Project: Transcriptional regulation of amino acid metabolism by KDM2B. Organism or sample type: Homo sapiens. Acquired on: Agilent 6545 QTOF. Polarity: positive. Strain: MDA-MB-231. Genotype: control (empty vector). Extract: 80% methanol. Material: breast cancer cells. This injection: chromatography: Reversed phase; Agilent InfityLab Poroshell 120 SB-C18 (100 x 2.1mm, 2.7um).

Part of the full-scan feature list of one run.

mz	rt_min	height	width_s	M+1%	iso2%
173.028	0.07	7.1e5	4	-	-
172.976	0.23	6.8e5	9	-	-
179.971	0.23	2.5e5	50	-	-
104.071	0.23	1.9e5	14	-	-
104.107	0.45	1.9e5	7	-	-
104.071	0.56	1.8e5	27	-	-
104.107	0.63	2.3e5	6	-	-
173.028	0.66	6.8e5	44	-	-
104.107	0.92	2.4e5	8	-	-
246.089	0.96	2.5e5	4	-	-
302.139	0.96	2.3e5	5	-	-
111.023	0.96	2.1e5	3	-	-
292.141	0.96	1.5e5	6	-	-
307.652	0.97	9.1e5	6	-	-
245.081	0.97	3.8e5	5	-	-
343.144	0.97	3.4e5	5	22	-
174.136	0.99	7.9e5	9	19	-
200.765	0.99	3.3e5	6	-	-
230.117	0.99	2.4e5	5	-	-
287.175	0.99	2.2e5	5	-	-
145.607	1.00	8.2e5	7	-	-
271.197	1.00	8.0e5	5	15	15
325.627	1.00	3.9e5	4	32	-
94.104	1.00	3.4e5	8	-	-
328.120	1.01	6.5e5	4	25	21
263.940	1.01	5.2e5	5	-	-
85.591	1.01	3.6e5	7	-	-
277.956	1.01	3.1e5	5	-	-
216.137	1.01	2.3e5	4	-	-
344.097	1.01	2.0e5	4	-	-
216.950	1.02	1.4e6	4	-	-
230.966	1.02	1.0e6	5	12	-
214.988	1.02	9.0e5	3	24	-
102.617	1.02	8.4e5	8	-	-
248.976	1.02	8.4e5	4	-	-
286.958	1.02	6.5e5	3	-	-
200.972	1.02	6.1e5	4	24	30
291.639	1.02	5.9e5	7	-	-
300.973	1.02	4.7e5	3	32	-
156.014	1.02	4.5e5	3	-	-
176.974	1.02	4.2e5	5	-	-
400.937	1.02	3.9e5	3	44	-
332.963	1.02	3.3e5	3	-	-
330.930	1.02	3.2e5	3	-	-
183.141	1.02	3.2e5	8	-	-
346.978	1.02	3.1e5	3	-	-
344.946	1.02	3.1e5	3	-	-
414.954	1.02	2.9e5	2	-	-
158.012	1.02	2.7e5	5	-	-
362.956	1.02	2.7e5	3	-	-
287.958	1.02	2.5e5	3	-	-
304.967	1.02	2.3e5	3	-	-
254.083	1.02	2.2e5	4	-	-
301.647	1.02	2.1e5	7	-	-
348.940	1.02	2.1e5	3	-	-
314.952	1.02	2.1e5	3	-	-
258.927	1.02	2.0e5	3	-	-
171.991	1.02	2.0e5	3	-	-
415.954	1.02	1.9e5	3	-	-
385.178	1.02	1.9e5	4	-	-
333.963	1.02	1.8e5	3	-	-
93.022	1.02	1.8e5	4	-	-
254.932	1.02	1.7e5	3	-	-
317.900	1.02	1.6e5	3	-	-
188.040	1.02	1.6e5	5	-	-
416.951	1.02	1.5e5	3	-	-
153.006	1.03	1.3e6	3	-	-
88.991	1.03	1.3e6	5	-	-
114.987	1.03	1.0e6	5	-	-
110.009	1.03	9.3e5	5	-	-
146.030	1.03	8.7e5	5	-	-
181.001	1.03	8.4e5	4	-	-
161.029	1.03	8.4e5	5	-	-
172.978	1.03	8.4e5	4	-	-
140.952	1.03	6.2e5	5	-	-
160.045	1.03	6.0e5	3	-	-
174.975	1.03	5.0e5	4	-	-
125.986	1.03	4.8e5	5	-	-
144.947	1.03	3.9e5	4	-	-
109.035	1.03	3.3e5	5	-	-
195.017	1.03	3.3e5	4	-	-
136.035	1.03	2.5e5	3	-	-
92.025	1.03	2.0e5	3	-	-
112.006	1.03	1.5e5	4	-	-
268.960	1.04	1.3e6	3	-	-
305.147	1.04	6.2e5	3	-	-
404.921	1.04	4.4e5	3	-	-
522.899	1.05	1.2e6	3	-	-
282.975	1.05	8.7e5	3	-	-
334.913	1.05	6.9e5	3	-	-
225.204	1.05	4.9e5	5	-	-
388.920	1.05	4.0e5	3	-	-
156.977	1.05	2.7e5	3	-	-
424.894	1.06	1.4e6	3	-	-
356.908	1.06	1.4e6	3	-	-
492.882	1.06	1.3e6	3	-	-
590.885	1.06	1.1e6	3	-	-
168.147	1.06	1.1e6	5	-	-
658.873	1.06	1.0e6	3	-	-
560.870	1.06	9.9e5	3	-	-
600.284	1.06	6.4e5	4	-	-
170.957	1.06	4.1e5	3	-	-
718.835	1.08	1.5e6	3	-	-
725.860	1.08	1.3e6	2	56	-
628.856	1.08	1.1e6	4	-	-
786.823	1.08	1.1e6	3	-	-
540.882	1.08	9.0e5	3	-	-
597.871	1.08	8.3e5	2	-	-
704.865	1.08	6.5e5	2	-	-
610.880	1.08	6.3e5	2	-	-
191.076	1.08	5.6e5	4	-	-
563.878	1.08	5.6e5	2	-	-
263.146	1.08	2.3e5	6	-	-
115.037	1.09	4.9e5	3	-	-
365.275	1.10	1.2e6	4	-	-
256.928	1.10	1.2e6	2	-	-
193.131	1.10	1.0e6	6	-	-
218.186	1.10	6.4e5	4	-	-
251.159	1.10	6.0e5	3	-	-
160.180	1.10	4.9e5	5	-	-
198.985	1.10	4.0e5	2	-	-
293.150	1.10	3.1e5	5	-	-
82.027	1.10	2.0e5	5	-	-
186.912	1.11	1.2e6	3	-	-
124.937	1.11	7.9e5	3	-	-
246.867	1.11	6.9e5	2	-	-
308.847	1.11	5.8e5	2	-	-
182.901	1.11	4.9e5	3	-	-
524.706	1.12	1.5e6	6	-	-
598.660	1.12	8.2e5	2	-	-
97.731	1.12	5.2e5	8	-	-
435.398	1.12	1.9e5	6	-	-
570.639	1.17	4.9e5	5	-	-
806.443	1.17	2.7e5	3	-	-
766.477	1.17	2.2e5	3	-	-
502.677	1.18	1.4e6	3	-	-
568.666	1.18	1.2e6	2	-	-
472.692	1.18	1.2e6	5	-	-
156.877	1.18	1.2e6	4	-	-
414.734	1.18	1.1e6	4	-	-
356.776	1.18	1.1e6	5	-	-
616.598	1.18	1.1e6	3	-	-
560.636	1.18	1.0e6	3	-	-
530.652	1.18	1.0e6	4	-	-
614.599	1.18	9.4e5	4	-	-
106.951	1.18	9.4e5	3	-	-
618.594	1.18	9.3e5	3	-	-
564.583	1.18	8.7e5	4	-	-
114.893	1.18	8.6e5	4	-	-
792.468	1.18	8.3e5	2	-	-
412.737	1.18	8.2e5	5	-	-
630.596	1.18	7.9e5	4	-	-
554.646	1.18	7.3e5	4	-	-
732.513	1.18	7.2e5	3	-	-
674.556	1.18	7.1e5	3	-	-
588.610	1.18	6.7e5	4	-	-
552.603	1.18	6.5e5	3	-	-
676.553	1.18	6.4e5	3	-	-
288.768	1.18	6.0e5	4	-	-
306.849	1.18	5.6e5	2	-	-
640.625	1.18	5.4e5	3	-	-
590.607	1.18	5.2e5	4	-	-
686.580	1.18	5.2e5	3	-	-
648.567	1.18	5.0e5	3	-	-
528.655	1.18	5.0e5	3	-	-
304.825	1.18	5.0e5	3	-	-
736.507	1.18	4.9e5	3	-	-
734.511	1.18	4.9e5	3	-	-
682.588	1.18	4.7e5	3	-	-
612.604	1.18	4.7e5	4	-	-
404.685	1.18	4.6e5	3	-	-
730.514	1.18	4.5e5	3	-	-
672.559	1.18	4.4e5	3	-	-
100.917	1.18	4.3e5	3	-	-
744.539	1.18	4.2e5	2	-	-
346.726	1.18	4.1e5	4	-	-
424.763	1.18	4.0e5	2	-	-
286.770	1.18	4.0e5	4	-	-
540.679	1.18	3.8e5	3	-	-
345.858	1.18	3.5e5	5	-	-
646.569	1.18	3.4e5	5	-	-
170.854	1.18	3.3e5	3	-	-
698.584	1.18	3.3e5	3	-	-
638.627	1.18	3.1e5	2	-	-
678.548	1.18	3.0e5	3	-	-
704.526	1.18	2.8e5	3	-	-
658.594	1.18	2.6e5	3	-	-
708.520	1.18	2.4e5	5	-	-
764.482	1.18	2.3e5	4	-	-
818.470	1.18	2.3e5	3	-	-
848.431	1.18	2.3e5	3	-	-
908.385	1.18	1.8e5	3	-	-
882.393	1.18	1.8e5	3	-	-
719.524	1.18	1.6e5	3	-	-
506.626	1.19	1.4e6	4	-	-
572.635	1.19	1.3e6	5	-	-
266.010	1.19	1.3e6	3	-	-
354.779	1.19	1.1e6	5	-	-
512.679	1.19	1.1e6	4	-	-
486.657	1.19	1.1e6	4	-	-
504.628	1.19	9.7e5	4	-	-
474.690	1.19	8.7e5	4	-	-
532.649	1.19	8.6e5	4	-	-
186.912	1.19	8.0e5	3	-	-
470.695	1.19	7.9e5	5	-	-
468.745	1.19	7.5e5	3	-	-
690.553	1.19	6.9e5	5	-	-
271.039	1.19	6.3e5	3	-	-
622.543	1.19	6.1e5	4	-	-
790.472	1.19	6.0e5	3	-	-
416.731	1.19	5.8e5	3	-	-
401.912	1.19	5.1e5	2	-	-
275.243	1.19	4.6e5	3	-	-
124.037	1.19	4.5e5	3	-	-
441.297	1.19	3.2e5	3	-	-
246.867	1.19	3.2e5	3	-	-
670.564	1.19	3.0e5	4	-	-
462.644	1.19	2.5e5	4	-	-
177.024	1.19	2.0e5	3	-	-
204.922	1.19	2.0e5	4	-	-
606.567	1.20	1.5e6	5	-	-
386.713	1.20	1.4e6	5	-	-
389.879	1.20	1.2e6	3	-	-
604.570	1.20	1.2e6	3	-	-
780.445	1.20	1.2e6	3	-	-
447.836	1.20	1.1e6	3	-	-
306.957	1.20	1.1e6	4	-	-
338.049	1.20	1.0e6	3	-	-
445.840	1.20	1.0e6	3	-	-
632.594	1.20	9.7e5	5	-	-
364.915	1.20	8.7e5	3	-	-
784.436	1.20	8.6e5	3	-	-
664.526	1.20	8.0e5	4	-	-
308.954	1.20	7.8e5	3	-	-
610.562	1.20	7.7e5	3	-	-
155.042	1.20	7.6e5	3	-	-
798.416	1.20	7.1e5	4	-	-
250.995	1.20	7.1e5	3	-	-
505.794	1.20	7.0e5	3	-	-
381.927	1.20	6.9e5	3	-	-
366.912	1.20	6.9e5	3	-	-
634.590	1.20	6.2e5	4	-	-
122.081	1.20	6.2e5	3	-	-
403.909	1.20	6.1e5	3	-	-
786.436	1.20	6.0e5	3	-	-
688.554	1.20	5.9e5	5	-	-
379.930	1.20	5.7e5	5	-	-
666.524	1.20	5.7e5	4	-	-
544.614	1.20	5.7e5	4	-	-
844.440	1.20	5.4e5	3	-	-
778.445	1.20	5.2e5	4	-	-
321.971	1.20	5.2e5	4	-	-
345.896	1.20	5.2e5	3	-	-
842.444	1.20	5.2e5	3	-	-
424.871	1.20	5.0e5	3	-	-
197.100	1.20	4.7e5	5	-	-
796.419	1.20	4.6e5	4	-	-
225.034	1.20	4.5e5	3	-	-
846.439	1.20	4.3e5	3	-	-
328.998	1.20	4.2e5	3	-	-
98.021	1.20	4.0e5	3	-	-
323.968	1.20	3.9e5	3	-	-
840.447	1.20	3.8e5	3	-	-
662.528	1.20	3.6e5	4	-	-
397.910	1.20	3.5e5	3	-	-
476.687	1.20	2.8e5	4	-	-
399.906	1.20	2.8e5	4	-	-
160.920	1.20	2.7e5	9	-	-
860.414	1.20	2.3e5	4	-	-
862.412	1.20	2.3e5	4	-	-
237.973	1.20	2.2e5	4	-	-
396.009	1.20	2.1e5	3	-	-
252.945	1.20	1.9e5	11	-	-
320.965	1.21	1.2e6	4	-	-
151.047	1.21	1.2e6	5	-	-
449.881	1.21	1.1e6	3	-	-
376.928	1.21	1.1e6	3	-	-
263.007	1.21	1.1e6	5	-	-
106.050	1.21	1.1e6	5	-	-
378.924	1.21	9.9e5	3	-	-
287.938	1.21	9.4e5	4	-	-
229.979	1.21	8.0e5	3	-	-
344.844	1.21	7.3e5	7	-	-
509.837	1.21	7.1e5	3	-	-
451.878	1.21	7.0e5	4	-	-
368.957	1.21	6.8e5	4	-	-
569.839	1.21	5.7e5	4	-	-
367.138	1.21	4.6e5	3	-	-
407.896	1.21	4.4e5	3	-	-
246.180	1.21	4.0e5	3	-	-
341.946	1.21	3.6e5	5	-	-
413.904	1.21	3.5e5	2	-	-
440.925	1.21	3.3e5	7	-	-
441.931	1.21	3.3e5	5	-	-
355.946	1.21	2.9e5	4	-	-
571.837	1.21	2.5e5	4	-	-
300.862	1.21	2.3e5	7	-	-
340.047	1.21	2.2e5	7	-	-
134.044	1.22	1.4e6	4	-	-
284.887	1.22	1.2e6	7	-	-
322.862	1.22	1.0e6	6	-	-
205.068	1.22	8.9e5	6	-	-
511.882	1.22	8.3e5	5	-	-
393.920	1.22	5.5e5	5	-	-
289.016	1.23	1.4e6	3	-	-
361.058	1.23	1.2e6	4	-	-
296.065	1.23	1.0e6	6	-	-
380.969	1.23	1.0e6	6	-	-
404.847	1.23	1.0e6	6	-	-
372.087	1.23	9.8e5	4	-	-
399.144	1.23	9.8e5	4	-	-
283.988	1.23	9.7e5	4	-	-
100.989	1.23	9.1e5	3	-	-
481.017	1.23	8.6e5	4	-	-
408.975	1.23	8.0e5	3	-	-
349.938	1.23	7.5e5	5	-	-
502.999	1.23	7.1e5	4	-	-
108.011	1.23	6.6e5	5	-	-
445.972	1.23	6.5e5	3	-	-
400.049	1.23	6.3e5	5	-	-
622.957	1.23	6.1e5	3	-	-
600.975	1.23	6.0e5	3	-	-
524.981	1.23	6.0e5	3	-	-
386.993	1.23	5.4e5	3	-	-
436.782	1.23	5.3e5	7	-	-
438.928	1.23	5.1e5	5	-	-
644.938	1.23	4.9e5	3	-	-
469.897	1.23	4.6e5	5	-	-
94.065	1.23	4.5e5	4	-	-
349.121	1.23	4.4e5	3	-	-
383.971	1.23	4.3e5	4	-	-
430.957	1.23	4.3e5	3	-	-
216.063	1.23	3.6e5	3	-	-
631.839	1.23	3.5e5	4	-	-
297.967	1.23	3.5e5	3	-	-
316.110	1.23	3.5e5	3	-	-
375.089	1.23	3.4e5	4	-	-
495.047	1.23	3.3e5	3	-	-
567.874	1.23	3.2e5	3	-	-
742.915	1.23	3.1e5	3	-	-
475.905	1.23	3.0e5	3	-	-
500.779	1.23	3.0e5	6	-	-
517.030	1.23	2.6e5	3	-	-
764.898	1.23	2.5e5	3	-	-
244.896	1.23	2.3e5	7	-	-
93.057	1.23	2.1e5	4	-	-
322.110	1.23	2.0e5	3	-	-
524.806	1.23	1.9e5	5	-	-
653.822	1.23	1.9e5	3	-	-
377.032	1.23	1.6e5	3	-	-
502.015	1.23	1.6e5	3	-	-
209.996	1.23	1.5e5	3	-	-
551.899	1.24	1.4e6	3	-	-
339.076	1.24	1.4e6	3	-	-
573.882	1.24	1.3e6	5	-	-
338.901	1.24	1.2e6	3	-	-
480.842	1.24	1.1e6	4	-	-
350.104	1.24	1.0e6	4	-	-
529.917	1.24	1.0e6	3	-	-
327.956	1.24	9.9e5	5	-	-
85.029	1.24	9.3e5	7	-	-
305.974	1.24	9.2e5	5	-	-
87.044	1.24	8.5e5	5	-	-
254.149	1.24	8.2e5	3	-	-
86.060	1.24	8.0e5	5	-	-
331.111	1.24	7.8e5	6	-	-
459.035	1.24	7.1e5	3	-	-
187.000	1.24	7.0e5	5	-	-
317.094	1.24	6.9e5	3	-	-
437.053	1.24	6.8e5	3	-	-
442.969	1.24	6.3e5	5	-	-
485.954	1.24	5.7e5	3	-	-
622.783	1.24	5.6e5	4	-	-
139.086	1.24	5.4e5	5	-	-
671.857	1.24	5.4e5	3	-	-
301.028	1.24	5.4e5	5	-	-
458.859	1.24	5.2e5	3	-	-
600.800	1.24	5.2e5	3	-	-
557.012	1.24	5.2e5	3	-	-
420.988	1.24	5.1e5	4	-	-
693.840	1.24	5.0e5	3	-	-
649.874	1.24	4.8e5	3	-	-
627.895	1.24	4.8e5	3	-	-
578.995	1.24	4.4e5	3	-	-
423.990	1.24	3.7e5	3	-	-
279.047	1.24	3.7e5	3	-	-
378.068	1.24	3.6e5	5	-	-
353.107	1.24	3.4e5	3	-	-
720.933	1.24	3.3e5	3	-	-
565.931	1.24	2.8e5	3	-	-
791.817	1.24	2.7e5	3	-	-
562.928	1.24	2.6e5	4	-	-
605.913	1.24	2.5e5	3	-	-
168.032	1.24	2.4e5	4	-	-
513.879	1.24	2.3e5	5	-	-
442.820	1.24	2.3e5	5	-	-
698.951	1.24	1.9e5	3	-	-
747.852	1.24	1.9e5	3	-	-
167.081	1.24	1.9e5	3	-	-
720.758	1.24	1.6e5	3	-	-
